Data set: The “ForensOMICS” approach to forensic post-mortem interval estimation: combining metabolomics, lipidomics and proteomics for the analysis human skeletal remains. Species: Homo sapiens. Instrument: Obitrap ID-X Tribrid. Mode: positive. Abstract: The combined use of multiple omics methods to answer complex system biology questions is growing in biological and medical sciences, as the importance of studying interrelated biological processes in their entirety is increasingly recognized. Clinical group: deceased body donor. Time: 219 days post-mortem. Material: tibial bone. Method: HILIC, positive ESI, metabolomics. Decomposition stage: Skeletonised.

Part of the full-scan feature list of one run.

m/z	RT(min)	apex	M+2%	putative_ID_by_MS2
953.6476	1.99	9.2e5	-
298.3464	1.99	6.8e5	-
772.4677	1.99	6.2e5	-
483.3034	1.99	6.1e5	-
505.3166	1.99	5.7e5	-
816.4944	1.99	5.5e5	-
700.8123	1.99	5.3e5	-
461.2906	1.99	4.9e5	-
527.3292	1.99	4.6e5	-
997.6734	1.99	4.5e5	-
645.9012	1.99	4.3e5	-
212.1641	1.99	4.0e5	-
904.5464	1.99	3.9e5	-
251.1637	1.99	3.7e5	-
860.5192	1.99	3.7e5	-
549.3422	1.99	3.6e5	-
947.1546	1.99	3.6e5	-
571.3555	1.99	3.4e5	-
948.5732	1.99	2.8e5	-
439.7788	1.99	2.8e5	-
711.4394	1.99	2.7e5	-
615.3813	1.99	2.6e5	-
195.1376	1.99	2.5e5	-
281.1953	1.99	2.5e5	-
405.3210	1.99	2.5e5	-
144.9819	2.00	1.7e6	-
130.1587	2.00	1.3e6	-
146.9800	2.00	7.8e5	-
237.1692	2.00	7.1e5	-	C11H25O5+
230.2474	2.00	6.6e5	-
200.2369	2.00	6.1e5	-
214.2525	2.00	5.9e5	-
268.1749	2.00	5.1e5	-
256.2994	2.00	5.0e5	-
385.3790	2.00	4.8e5	-
687.4058	2.00	4.1e5	-
193.1431	2.00	3.5e5	-	C9H21O4+
215.1250	2.00	3.0e5	-
242.2838	2.00	2.8e5	-
309.1670	2.00	2.7e5	-
300.2891	2.02	7.1e5	-	C18H38NO2+
126.0546	2.02	5.5e5	-	C6H8NO2+
611.0522	2.03	1.1e6	-
665.4182	2.04	2.2e6	-
621.3919	2.04	2.1e6	-
643.4051	2.04	2.0e6	-
687.4310	2.04	1.9e6	-
537.6756	2.04	1.7e6	-
523.0002	2.04	1.7e6	-
599.3788	2.04	1.6e6	-
508.3248	2.04	1.6e6	-
493.6498	2.04	1.6e6	-
709.4443	2.04	1.6e6	-
552.3509	2.04	1.6e6	-
731.4575	2.04	1.5e6	-
581.7017	2.04	1.3e6	-
567.0261	2.04	1.3e6	-
596.3772	2.04	1.2e6	-
533.3396	2.04	1.2e6	-
775.4836	2.04	1.2e6	-
797.4963	2.04	1.0e6	-
819.5094	2.04	9.6e5	-
467.3007	2.04	8.7e5	-
423.2748	2.04	8.6e5	-
841.5222	2.04	7.0e5	-
464.2989	2.04	6.7e5	-
625.7279	2.04	5.5e5	-
863.5352	2.04	5.4e5	-
640.4033	2.04	5.3e5	-
885.5484	2.04	3.8e5	-
655.0789	2.04	3.7e5	-
282.0755	2.04	3.7e5	-
379.2487	2.04	3.0e5	-
392.7487	2.04	2.8e5	-
907.5614	2.04	2.8e5	-
929.5743	2.04	2.7e5	-
520.3320	2.05	3.7e6	6
130.1586	2.05	3.3e6	-
564.3579	2.05	2.7e6	5
608.3841	2.05	1.9e6	8
555.3527	2.05	1.5e6	-
652.4104	2.05	1.4e6	-
753.4703	2.05	1.4e6	-
577.3658	2.05	1.4e6	-
478.9743	2.05	1.2e6	-
511.3266	2.05	1.0e6	-
696.4365	2.05	1.0e6	-
489.3139	2.05	9.4e5	-
401.2618	2.05	8.3e5	-
445.2878	2.05	8.3e5	-
740.4624	2.05	7.5e5	-
173.4605	2.05	7.3e5	-
223.1535	2.05	7.2e5	-
209.1379	2.05	5.7e5	-
784.4888	2.05	5.5e5	-
183.1123	2.05	4.9e5	-
139.0861	2.05	3.7e5	-
370.7355	2.05	3.3e5	-
828.5145	2.05	2.9e5	-
160.1692	2.05	2.9e5	-
872.5399	2.05	2.7e5	-
274.2734	2.05	2.5e5	-
476.3060	2.06	3.5e6	-
494.8112	2.06	3.2e6	4
471.7952	2.06	1.5e6	-
453.7848	2.06	1.3e6	-
492.8160	2.06	6.0e5	-
410.7878	2.06	4.4e5	-
512.8217	2.06	4.3e5	-
469.7996	2.06	3.1e5	-
114.0910	2.06	2.8e5	-	C6H12NO+
184.9851	2.07	4.8e5	-
139.9875	2.07	3.3e5	-
143.9586	2.07	2.6e5	-
432.2800	2.08	3.8e6	3	C18H42NO10+
388.2543	2.09	3.5e6	-
371.2277	2.09	4.7e5	-
393.2096	2.09	2.7e5	-
344.2276	2.12	2.6e6	3	C14H34NO8+
327.2008	2.12	1.2e6	-
349.1830	2.13	3.4e5	-
283.1746	2.14	2.3e6	-
300.2011	2.14	1.2e6	-
305.1565	2.16	5.8e5	-
284.2062	2.16	4.8e5	-
243.1334	2.16	4.2e5	-	C11H19N2O4+
195.1223	2.17	1.1e7	1
239.1484	2.17	5.8e6	2
217.1042	2.17	2.3e6	-
261.1303	2.17	1.3e6	-
133.0856	2.17	1.1e6	-
177.1118	2.17	5.3e5	-
343.2953	2.17	4.6e5	-	Lauramidopropyl betaine, C19H39N2O3 [M]+
212.1178	2.17	4.0e5	-
126.0547	2.21	5.2e5	-	C6H8NO2+
131.1621	2.28	3.6e5	-
126.0547	2.29	5.2e5	-	C6H8NO2+
813.5715	2.30	3.0e5	-
130.1588	2.32	4.0e6	-
160.1693	2.32	3.3e5	-
126.0546	2.41	4.7e5	-	C6H8NO2+
282.0755	2.44	3.7e5	-	C16H12NO4+
388.2542	2.47	8.4e5	-
432.2800	2.47	7.8e5	-
344.2276	2.47	6.7e5	-
476.3060	2.47	6.4e5	-
283.1746	2.47	6.1e5	-
520.3320	2.47	4.5e5	-
327.2008	2.47	3.4e5	-
564.3579	2.47	2.7e5	-
608.3843	2.47	2.5e5	-
239.1484	2.48	1.5e6	-
130.1587	2.48	1.0e6	-
300.2011	2.48	3.2e5	-
177.1118	2.48	2.6e5	-
195.1223	2.51	6.7e6	-
151.0962	2.51	8.2e5	-
240.1801	2.51	7.5e5	-
133.0856	2.51	6.0e5	-
217.1042	2.52	1.7e6	-
173.0781	2.52	9.2e5	-
261.1304	2.52	3.8e5	-
126.0547	2.53	4.7e5	-	C6H8NO2+
121.0393	2.66	4.8e5	-	C6H5N2O+
173.4605	2.66	3.5e5	-
836.0860	2.66	2.5e5	-
126.0547	2.70	5.1e5	-	C6H8NO2+
130.1587	2.71	1.6e6	-
121.0393	2.71	1.1e6	-	C6H5N2O+
139.0499	2.72	5.7e5	-
145.0968	2.77	1.1e6	-
476.3060	2.79	3.6e5	-
144.9818	2.86	4.1e5	-
126.0546	2.87	5.6e5	-	C6H8NO2+
127.1227	2.88	3.2e5	-
220.1175	2.88	2.7e5	-	pantothenic acid, C9H17NO5 [M+H]+
178.1335	3.07	1.4e6	-	C10H16N3+
188.1277	3.07	6.0e5	-	C9H18NO3+
402.2332	3.07	3.4e5	-
358.2070	3.12	3.2e5	-
139.0499	3.29	4.1e5	-
126.0547	3.36	4.5e5	-	C6H8NO2+
126.0546	3.49	3.8e5	-	C6H8NO2+
113.1070	3.70	2.7e5	-
102.1023	3.71	3.4e5	-	C4H12N3+
126.0547	3.72	5.7e5	-	C6H8NO2+
557.4121	3.94	4.9e5	-
111.0914	3.94	2.8e5	-	C6H11N2+
160.1077	3.99	1.5e6	-	C6H14N3O2+
579.4252	4.10	5.0e5	-
130.1587	4.12	1.5e6	-
637.4672	4.12	1.1e6	-
704.5095	4.12	3.4e5	-
126.0546	4.19	4.5e5	-	C6H8NO2+
681.9948	4.42	8.3e5	-
549.4150	4.42	6.8e5	-
149.0706	4.42	6.1e5	-	C8H9N2O+
601.9402	4.42	3.8e5	-
726.5226	4.42	3.5e5	-
513.3862	4.42	3.1e5	-
